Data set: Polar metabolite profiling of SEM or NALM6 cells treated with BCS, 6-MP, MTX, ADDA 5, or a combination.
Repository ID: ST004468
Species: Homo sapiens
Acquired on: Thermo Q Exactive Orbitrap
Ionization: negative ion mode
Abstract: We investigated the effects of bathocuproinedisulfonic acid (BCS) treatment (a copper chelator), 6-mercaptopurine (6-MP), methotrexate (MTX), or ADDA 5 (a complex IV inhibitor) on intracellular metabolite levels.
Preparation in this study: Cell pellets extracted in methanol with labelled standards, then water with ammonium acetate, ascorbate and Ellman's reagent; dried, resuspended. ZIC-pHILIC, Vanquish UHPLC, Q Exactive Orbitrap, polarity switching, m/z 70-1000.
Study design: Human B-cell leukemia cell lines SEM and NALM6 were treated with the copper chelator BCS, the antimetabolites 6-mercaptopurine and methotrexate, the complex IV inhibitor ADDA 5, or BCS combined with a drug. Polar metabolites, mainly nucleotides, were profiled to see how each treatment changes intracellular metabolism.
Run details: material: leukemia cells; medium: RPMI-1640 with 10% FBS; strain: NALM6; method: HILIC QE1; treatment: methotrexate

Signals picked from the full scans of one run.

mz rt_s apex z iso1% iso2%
614.144 526 9.0e5 1 27 6
189.052 526 8.9e5 - - -
152.035 526 8.7e5 - - -
225.052 526 8.3e5 - - -
352.014 526 8.3e5 - - -
293.176 526 8.2e5 1 6 -
259.978 526 7.9e5 - - -
341.045 526 7.8e5 - - -
170.010 526 7.4e5 - - -
563.949 526 7.4e5 1 26 -
265.057 526 6.8e5 - - -
245.031 526 6.5e5 - - -
534.959 526 6.5e5 - - -
477.071 526 6.1e5 - - -
172.062 526 6.1e5 - - -
497.051 526 6.0e5 1 11 -
658.134 526 6.0e5 1 21 -
229.036 526 5.9e5 - - -
335.044 526 5.9e5 - - -
335.965 526 5.8e5 - - -
142.051 526 5.8e5 - - -
123.009 526 5.7e5 - - -
121.041 526 5.6e5 - - -
272.089 526 5.5e5 - - -
122.991 526 5.4e5 - - -
160.025 526 5.2e5 - - -
181.992 526 5.2e5 - - -
231.051 526 5.0e5 - - -
332.063 526 5.0e5 - - -
330.046 526 4.7e5 - - -
212.075 526 4.6e5 - - -
263.041 526 4.5e5 - - -
301.066 526 4.4e5 - - -
399.981 526 4.4e5 - - -
153.067 526 4.3e5 - - -
327.048 527 2.9e6 1 13 1
686.122 527 1.2e6 1 31 14
251.024 527 1.3e6 - - -
232.083 527 4.8e5 - - -
123.999 532 5.9e6 - - -
306.986 532 5.5e6 - - -
367.052 532 5.4e6 - - -
155.993 532 5.0e6 - - -
277.057 532 4.3e6 - - -
413.067 532 4.1e6 - - -
173.009 532 4.0e6 - - -
248.969 532 2.9e6 1 13 -
320.063 532 2.9e6 - - -
327.048 532 2.8e6 - - -
261.073 532 2.4e6 - - -
136.040 532 2.3e6 - - -
331.072 532 2.2e6 - - -
251.024 532 2.2e6 - - -
396.961 532 2.1e6 - - -
126.020 532 1.7e6 - - -
291.084 532 1.6e6 - - -
375.038 532 1.6e6 - - -
302.052 532 1.5e6 - - -
160.041 532 1.5e6 - - -
366.067 532 1.4e6 - - -
274.057 532 1.4e6 - - -
525.038 532 1.3e6 1 23 -
321.047 532 1.3e6 - - -
247.094 532 1.3e6 - - -
300.049 532 1.2e6 - - -
341.045 532 1.2e6 - - -
366.971 532 1.2e6 - - -
137.036 532 1.2e6 - - -
255.233 532 1.1e6 - - -
396.999 532 1.1e6 - - -
294.084 532 1.1e6 - - -
319.079 532 1.1e6 - - -
259.057 532 1.0e6 - - -
364.992 532 9.8e5 - - -
335.063 532 9.8e5 - - -
292.068 532 8.7e5 - - -
273.073 532 8.4e5 - - -
255.063 532 7.1e5 - - -
261.062 532 6.7e5 - - -
198.986 532 5.4e5 - - -
337.090 532 5.1e5 - - -
232.083 532 5.1e5 - - -
322.981 532 5.0e5 - - -
226.083 532 4.9e5 - - -
242.176 532 4.9e5 - - -
230.067 532 4.5e5 - - -
473.081 532 4.3e5 - - -
257.982 537 6.5e6 1 13 18
307.065 537 6.5e6 - - -
409.044 537 6.4e6 - - -
171.007 537 5.5e6 - - -
413.067 537 5.1e6 1 22 3
155.000 537 4.6e6 - - -
390.037 537 3.1e6 - - -
381.982 537 3.1e6 1 12 6
367.052 537 3.0e6 - - -
277.057 537 2.8e6 1 14 -
275.041 537 2.5e6 1 9 -
375.038 537 2.4e6 1 9 -
291.084 537 2.3e6 1 8 -
411.051 537 2.3e6 - - -
274.057 537 2.0e6 1 12 -
425.004 537 2.0e6 - - -
248.969 537 1.9e6 - - -
408.048 537 1.8e6 - - -
458.041 537 1.7e6 1 11 -
305.052 537 1.6e6 - - -
335.017 537 1.6e6 1 14 11
302.052 537 1.5e6 1 16 -
212.057 537 1.5e6 - - -
429.062 537 1.4e6 1 14 -
409.099 537 1.2e6 1 19 -
365.084 537 1.2e6 1 8 4
247.094 537 1.2e6 - - -
558.066 537 1.2e6 1 23 -
457.057 537 1.1e6 - - -
249.062 537 1.1e6 - - -
363.036 537 1.1e6 - - -
336.106 537 1.1e6 1 5 -
374.086 537 9.6e5 1 6 -
382.966 537 9.5e5 - - -
508.054 537 9.1e5 - - -
255.233 537 9.1e5 1 20 -
319.031 537 8.4e5 1 6 -
364.070 537 7.7e5 1 22 -
531.987 537 6.7e5 1 38 -
335.043 537 6.5e5 - - -
248.078 537 6.4e5 - - -
534.959 537 6.2e5 1 26 -
265.057 537 6.0e5 - - -
379.034 537 5.6e5 - - -
293.176 537 5.6e5 - - -
365.054 537 5.6e5 - - -
369.003 537 5.6e5 - - -
276.988 537 5.4e5 - - -
337.090 537 5.3e5 - - -
261.062 537 5.0e5 - - -
426.938 537 4.9e5 - - -
374.042 537 4.9e5 - - -
276.073 537 4.9e5 - - -
231.051 537 4.7e5 - - -
589.026 537 4.7e5 - - -
225.052 537 4.7e5 - - -
294.994 537 4.6e5 - - -
368.009 537 4.5e5 - - -
362.054 537 4.4e5 - - -
335.965 537 4.3e5 - - -
87.009 539 4.1e6 - - -
248.078 543 4.4e5 - - -
130.023 544 2.4e6 - - -
89.025 545 5.3e6 - - -
83.014 545 3.9e6 - - -
367.053 545 3.4e6 - - -
71.014 545 2.8e6 - - -
385.063 545 1.3e6 1 12 -
161.009 545 1.1e6 - - -
149.034 545 1.0e6 - - -
114.020 545 7.0e5 - - -
244.059 545 5.8e5 - - -
267.073 545 5.4e5 - - -
106.996 548 1.8e6 - - -
138.986 548 9.5e5 - - -
426.023 550 5.7e6 1 9 -
146.022 550 4.5e6 - - -
306.986 550 4.4e6 - - -
396.961 550 1.9e6 - - -
405.029 550 1.8e6 - - -
343.029 550 1.6e6 - - -
339.057 550 1.4e6 1 14 12
566.114 550 1.4e6 1 22 6
366.971 550 1.3e6 - - -
281.028 550 1.2e6 1 20 -
128.012 550 1.2e6 - - -
584.125 550 1.2e6 1 17 -
318.095 550 1.1e6 1 16 -
249.062 550 1.1e6 - - -
274.057 550 1.1e6 - - -
313.045 550 1.1e6 - - -
361.039 550 9.6e5 1 30 -
335.017 550 9.2e5 - - -
259.985 550 8.1e5 - - -
299.039 550 7.3e5 - - -
258.985 550 7.0e5 - - -
510.122 550 6.5e5 1 14 -
134.047 550 6.4e5 - - -
301.018 550 5.2e5 - - -
586.993 550 5.1e5 - - -
129.029 550 5.0e5 - - -
263.018 550 5.0e5 - - -
602.020 550 4.9e5 - - -
196.062 550 4.7e5 - - -
341.955 550 4.3e5 - - -
213.982 553 4.4e6 - - -
85.004 553 7.8e5 - - -
89.025 555 7.4e6 - - -
105.019 555 5.7e6 - - -
75.009 555 5.5e6 - - -
71.014 555 5.2e6 - - -
119.035 555 3.0e6 - - -
129.014 555 1.5e6 - - -
